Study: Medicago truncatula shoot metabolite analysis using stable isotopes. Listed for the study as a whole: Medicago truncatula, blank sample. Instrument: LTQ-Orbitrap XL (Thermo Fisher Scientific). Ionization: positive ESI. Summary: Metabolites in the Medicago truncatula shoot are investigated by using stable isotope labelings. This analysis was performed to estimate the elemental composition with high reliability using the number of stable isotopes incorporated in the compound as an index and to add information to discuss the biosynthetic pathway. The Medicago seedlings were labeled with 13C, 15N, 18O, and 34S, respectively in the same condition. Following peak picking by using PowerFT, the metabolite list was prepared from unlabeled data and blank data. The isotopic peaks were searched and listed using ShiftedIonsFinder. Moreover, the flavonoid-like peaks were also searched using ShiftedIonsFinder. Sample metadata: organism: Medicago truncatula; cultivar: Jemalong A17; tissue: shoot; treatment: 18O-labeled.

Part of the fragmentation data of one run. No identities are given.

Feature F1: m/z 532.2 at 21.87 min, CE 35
<pre>
500.2,100%
</pre>

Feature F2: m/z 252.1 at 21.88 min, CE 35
<pre>
134.0,100%
234.1,97%
235.2,12%
88.0,5%
116.1,5%
135.1,4%
206.0,4%
</pre>

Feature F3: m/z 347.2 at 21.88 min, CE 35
<pre>
185.2,100%
329.2,10%
303.0,8%
</pre>

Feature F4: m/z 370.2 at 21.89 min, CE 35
<pre>
163.1,100%
207.1,27%
208.2,13%
352.2,9%
185.1,4%
</pre>

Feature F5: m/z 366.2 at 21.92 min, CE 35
<pre>
186.9,100%
331.0,43%
350.1,30%
348.7,25%
169.0,19%
121.2,16%
167.1,15%
123.1,8%
321.2,7%
</pre>

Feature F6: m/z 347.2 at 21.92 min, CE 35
<pre>
185.2,100%
329.2,30%
303.2,12%
328.5,12%
337.2,9%
210.1,9%
209.2,7%
284.3,7%
211.1,6%
330.2,6%
</pre>

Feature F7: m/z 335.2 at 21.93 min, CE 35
<pre>
293.3,100%
286.2,48%
318.2,13%
304.2,10%
303.4,10%
</pre>

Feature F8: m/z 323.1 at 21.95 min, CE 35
<pre>
184.1,100%
304.8,37%
</pre>

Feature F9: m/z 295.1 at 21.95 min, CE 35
<pre>
277.0,100%
174.1,33%
202.1,15%
233.1,12%
94.1,6%
146.1,5%
</pre>

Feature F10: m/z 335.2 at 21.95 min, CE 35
<pre>
293.3,100%
286.2,49%
304.1,14%
318.2,13%
303.3,9%
</pre>

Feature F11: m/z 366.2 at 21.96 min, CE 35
<pre>
186.9,100%
350.1,64%
331.0,42%
349.0,26%
348.3,20%
167.0,18%
169.1,16%
121.0,14%
321.2,13%
123.2,8%
</pre>

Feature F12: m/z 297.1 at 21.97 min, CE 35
<pre>
277.1,100%
279.1,38%
174.1,31%
204.2,20%
233.1,15%
176.1,9%
94.0,7%
146.0,6%
104.0,5%
</pre>

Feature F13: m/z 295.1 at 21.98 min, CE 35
<pre>
277.1,100%
174.1,33%
202.1,15%
233.1,11%
94.0,6%
146.1,5%
104.1,4%
</pre>

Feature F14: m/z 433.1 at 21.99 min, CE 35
<pre>
257.2,100%
255.2,9%
</pre>

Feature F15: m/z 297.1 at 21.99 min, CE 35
<pre>
277.1,100%
279.1,37%
174.1,33%
204.1,21%
233.2,14%
176.1,10%
94.0,7%
278.2,7%
146.0,6%
104.0,5%
</pre>

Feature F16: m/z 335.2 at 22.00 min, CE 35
<pre>
293.2,100%
286.2,48%
318.2,13%
304.2,12%
303.3,10%
317.1,5%
261.2,4%
</pre>

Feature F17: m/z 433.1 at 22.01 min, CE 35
<pre>
257.1,100%
258.1,15%
255.2,10%
</pre>

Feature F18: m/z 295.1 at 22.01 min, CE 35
<pre>
277.1,100%
174.1,31%
202.1,14%
233.1,13%
146.1,5%
94.1,5%
</pre>

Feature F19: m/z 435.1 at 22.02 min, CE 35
<pre>
257.1,100%
259.2,13%
258.2,13%
</pre>

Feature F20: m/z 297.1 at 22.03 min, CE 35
<pre>
277.1,100%
279.2,41%
174.1,32%
204.0,22%
233.2,14%
275.2,11%
176.1,10%
94.1,9%
254.3,8%
262.8,7%
</pre>

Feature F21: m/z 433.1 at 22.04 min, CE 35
<pre>
257.1,100%
258.1,14%
255.2,11%
</pre>

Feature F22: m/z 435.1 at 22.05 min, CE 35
<pre>
257.1,100%
259.1,14%
258.2,11%
</pre>

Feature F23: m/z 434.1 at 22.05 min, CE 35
<pre>
258.2,100%
257.1,56%
256.1,12%
255.1,6%
</pre>

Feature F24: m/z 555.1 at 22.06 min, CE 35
<pre>
307.2,100%
305.2,6%
</pre>

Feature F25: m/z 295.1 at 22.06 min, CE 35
<pre>
277.1,100%
174.1,29%
202.0,14%
233.1,10%
94.0,5%
146.1,4%
</pre>

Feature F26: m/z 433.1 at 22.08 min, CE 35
<pre>
257.2,100%
255.2,15%
258.2,13%
256.2,5%
</pre>

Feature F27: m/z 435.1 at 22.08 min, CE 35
<pre>
257.1,100%
258.1,18%
259.1,13%
</pre>

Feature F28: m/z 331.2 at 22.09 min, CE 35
<pre>
121.1,100%
169.1,52%
167.1,48%
311.1,46%
149.1,34%
123.1,33%
313.1,22%
127.1,14%
187.1,7%
141.1,6%
</pre>

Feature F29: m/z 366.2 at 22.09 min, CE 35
<pre>
350.0,100%
331.0,55%
348.5,53%
187.1,19%
356.0,14%
350.8,11%
320.9,8%
356.8,6%
346.4,5%
347.4,5%
</pre>

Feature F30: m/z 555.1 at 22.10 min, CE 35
<pre>
307.2,100%
305.1,7%
</pre>
